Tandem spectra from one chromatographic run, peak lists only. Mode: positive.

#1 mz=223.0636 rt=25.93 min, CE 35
#m/z, INTENSITY
183.092, 235
207.104, 10000
208.171, 2103
209.072, 948
210.094, 222

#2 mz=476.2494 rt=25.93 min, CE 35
#m/z, INTENSITY
175.107, 6133
193.087, 3684
211.108, 3093
248.955, 607
413.062, 522
423.082, 1376
430.063, 248
431.019, 969
440.114, 1846
441.010, 3958
458.112, 2549
458.951, 10000
461.029, 377

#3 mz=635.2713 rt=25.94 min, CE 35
#m/z, INTENSITY
398.188, 344
454.129, 300
468.283, 421
472.284, 811
480.386, 320
498.236, 326
589.229, 482
607.206, 1008
617.173, 10000

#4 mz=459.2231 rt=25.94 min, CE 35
#m/z, INTENSITY
133.159, 800
175.207, 10000
183.048, 812
193.234, 6025
209.251, 1549
211.056, 4910
241.089, 1277
255.069, 1388
265.101, 1302
283.319, 1389
294.004, 1091
323.129, 726
325.341, 728
330.224, 1048
336.163, 960
337.397, 972
359.363, 1622
370.908, 1296
374.261, 1677
381.351, 1605
385.023, 938
395.902, 801
397.407, 688
412.732, 1450
417.857, 5327
423.013, 5386
424.344, 1266
427.248, 2881
430.333, 1509
435.093, 1029
441.266, 8062
442.053, 1840
443.527, 3662
450.071, 6274
450.717, 1136
451.354, 1300

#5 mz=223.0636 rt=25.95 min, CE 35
#m/z, INTENSITY
183.035, 1233
208.043, 10000
210.112, 874

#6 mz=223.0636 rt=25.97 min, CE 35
#m/z, INTENSITY
183.059, 240
207.082, 10000
208.125, 1958
209.076, 989
210.057, 218

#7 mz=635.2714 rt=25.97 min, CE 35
#m/z, INTENSITY
468.195, 335
472.218, 467
480.099, 287
498.102, 250
589.350, 618
607.298, 783
617.179, 10000

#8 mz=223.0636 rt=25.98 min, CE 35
#m/z, INTENSITY
182.953, 1086
208.003, 10000
210.047, 1005

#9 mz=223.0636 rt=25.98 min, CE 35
#m/z, INTENSITY
184.052, 366
207.119, 270
209.077, 10000
211.107, 869

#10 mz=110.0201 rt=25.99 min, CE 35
#m/z, INTENSITY
67.994, 4257
83.060, 2851
105.015, 4397
106.917, 10000
108.067, 2728

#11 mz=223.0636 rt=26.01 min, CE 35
#m/z, INTENSITY
183.070, 260
207.068, 10000
208.093, 1908
209.048, 1097
210.041, 230

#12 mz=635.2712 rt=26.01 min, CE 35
#m/z, INTENSITY
468.161, 405
472.283, 433
480.273, 234
498.256, 300
589.263, 401
607.306, 992
617.225, 10000

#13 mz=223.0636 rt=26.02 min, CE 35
#m/z, INTENSITY
182.983, 1399
208.084, 10000
209.256, 210
210.021, 922

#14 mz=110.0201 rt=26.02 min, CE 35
#m/z, INTENSITY
66.076, 6280
69.091, 10000
82.107, 9251
106.970, 9197

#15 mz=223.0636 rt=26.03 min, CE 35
#m/z, INTENSITY
184.083, 426
207.159, 262
209.072, 10000
210.975, 1018

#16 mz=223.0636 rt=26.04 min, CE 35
#m/z, INTENSITY
182.980, 322
207.069, 10000
208.156, 1995
209.065, 911

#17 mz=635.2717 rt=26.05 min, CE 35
#m/z, INTENSITY
468.174, 492
472.350, 222
480.138, 206
589.266, 436
607.272, 886
617.249, 10000

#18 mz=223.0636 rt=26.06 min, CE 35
#m/z, INTENSITY
183.047, 1094
207.267, 660
208.080, 10000
210.107, 988

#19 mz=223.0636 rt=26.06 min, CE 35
#m/z, INTENSITY
184.007, 288
207.094, 300
209.085, 10000
211.154, 881

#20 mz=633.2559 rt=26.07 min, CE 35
#m/z, INTENSITY
466.108, 655
470.241, 206
496.090, 200
587.240, 772
597.210, 231
605.277, 10000
615.310, 1885

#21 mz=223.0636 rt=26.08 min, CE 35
#m/z, INTENSITY
183.081, 204
207.065, 10000
208.083, 2111
209.038, 1032
210.103, 209

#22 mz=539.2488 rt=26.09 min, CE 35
#m/z, INTENSITY
197.229, 203
255.263, 360
273.193, 1886
291.246, 10000
503.086, 609
520.429, 393
521.100, 638

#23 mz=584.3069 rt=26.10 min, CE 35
#m/z, INTENSITY
273.256, 1436
291.105, 10000
503.109, 384
520.681, 338
538.432, 994
539.078, 2881

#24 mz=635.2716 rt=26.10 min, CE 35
#m/z, INTENSITY
468.287, 366
472.358, 264
480.268, 205
498.249, 285
589.076, 394
607.299, 529
617.202, 10000

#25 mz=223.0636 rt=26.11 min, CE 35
#m/z, INTENSITY
182.990, 1187
208.015, 10000
210.133, 956

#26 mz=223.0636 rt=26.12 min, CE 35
#m/z, INTENSITY
182.913, 266
207.057, 10000
208.157, 2017
209.070, 870

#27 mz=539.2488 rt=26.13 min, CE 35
#m/z, INTENSITY
215.123, 334
255.229, 581
273.174, 2002
291.102, 10000
477.048, 218
503.122, 580
520.497, 335
521.152, 800

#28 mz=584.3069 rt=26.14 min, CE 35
#m/z, INTENSITY
255.305, 371
273.253, 1294
291.165, 10000
503.164, 331
520.818, 602
538.247, 593
538.935, 2969

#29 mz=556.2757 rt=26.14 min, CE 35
#m/z, INTENSITY
190.183, 236
272.814, 263
281.308, 488
291.129, 461
300.937, 517
412.375, 248
413.015, 245
420.330, 396
432.846, 280
466.104, 784
476.537, 381
479.209, 331
483.982, 368
491.151, 574
492.388, 262
493.298, 632
513.419, 210
514.679, 771
518.010, 331
518.733, 213
519.896, 414
520.922, 954
525.412, 404
526.200, 323
531.807, 243
538.283, 6938
539.073, 10000
541.308, 331
541.949, 244
554.271, 321

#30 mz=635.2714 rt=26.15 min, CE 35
#m/z, INTENSITY
468.195, 439
472.280, 207
480.266, 273
498.125, 226
589.236, 432
607.312, 421
617.222, 10000

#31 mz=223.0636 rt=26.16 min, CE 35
#m/z, INTENSITY
183.025, 269
207.094, 10000
208.056, 1989
209.048, 976
210.038, 234

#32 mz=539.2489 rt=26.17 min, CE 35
#m/z, INTENSITY
197.157, 204
215.245, 281
233.218, 246
255.253, 442
273.174, 1791
291.140, 10000
503.415, 292
520.375, 479
521.177, 627

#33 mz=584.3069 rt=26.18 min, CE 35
#m/z, INTENSITY
255.251, 217
273.166, 1063
291.144, 10000
503.072, 239
520.664, 312
538.279, 440
538.906, 2671
566.083, 247

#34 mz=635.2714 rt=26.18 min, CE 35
#m/z, INTENSITY
468.217, 535
472.254, 211
498.225, 230
589.317, 264
607.261, 419
617.212, 10000

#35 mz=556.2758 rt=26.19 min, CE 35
#m/z, INTENSITY
171.172, 398
194.899, 276
230.101, 829
253.234, 276
291.123, 2300
300.324, 214
308.255, 1418
372.297, 587
380.990, 364
388.308, 475
400.444, 470
420.309, 712
421.127, 253
457.289, 325
460.009, 486
464.075, 463
464.960, 221
467.455, 438
475.013, 550
493.435, 741
499.994, 370
511.231, 1111
512.400, 836
513.484, 651
514.198, 798
514.887, 1821
520.897, 1588
526.880, 1514
532.784, 864
537.342, 1798
538.154, 6782
538.903, 10000
541.093, 381
546.588, 604
547.814, 298

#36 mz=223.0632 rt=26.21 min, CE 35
#m/z, INTENSITY
183.049, 246
207.101, 10000
208.077, 1793
209.012, 1031

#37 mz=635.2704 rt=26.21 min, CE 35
#m/z, INTENSITY
398.075, 258
468.297, 350
480.180, 244
589.325, 316
607.228, 341
617.230, 10000

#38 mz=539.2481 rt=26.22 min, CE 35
#m/z, INTENSITY
207.114, 357
215.195, 329
255.291, 675
273.302, 1798
291.205, 10000
424.410, 224
455.226, 209
472.742, 214
476.827, 206
492.486, 287
502.518, 254
503.169, 518
520.165, 272
521.051, 1156
525.402, 298

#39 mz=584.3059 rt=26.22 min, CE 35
#m/z, INTENSITY
255.269, 375
273.190, 740
291.106, 10000
370.950, 280
373.002, 281
502.925, 274
520.824, 779
538.246, 372
538.888, 2378
566.042, 277

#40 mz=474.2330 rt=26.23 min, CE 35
#m/z, INTENSITY
158.204, 246
169.834, 238
173.095, 3079
191.233, 10000
209.087, 3088
249.035, 1039
299.233, 404
317.353, 215
325.147, 208
326.362, 280
342.186, 512
376.033, 366
382.378, 496
384.812, 265
386.066, 293
387.243, 478
393.250, 868
405.996, 308
411.177, 930
421.167, 484
429.231, 933
432.948, 953
435.189, 245
437.992, 1910
438.935, 5039
450.154, 410
450.782, 439
454.009, 433
455.692, 3184
456.345, 4998
457.064, 9976
458.776, 215
464.446, 268

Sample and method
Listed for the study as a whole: Physcomitrium patens, blank sample
MS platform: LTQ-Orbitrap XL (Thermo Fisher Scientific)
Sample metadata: treatment: 34S treatment; strain: Gransden; tissue: gametophore; organism: Physcomitrium patens
Data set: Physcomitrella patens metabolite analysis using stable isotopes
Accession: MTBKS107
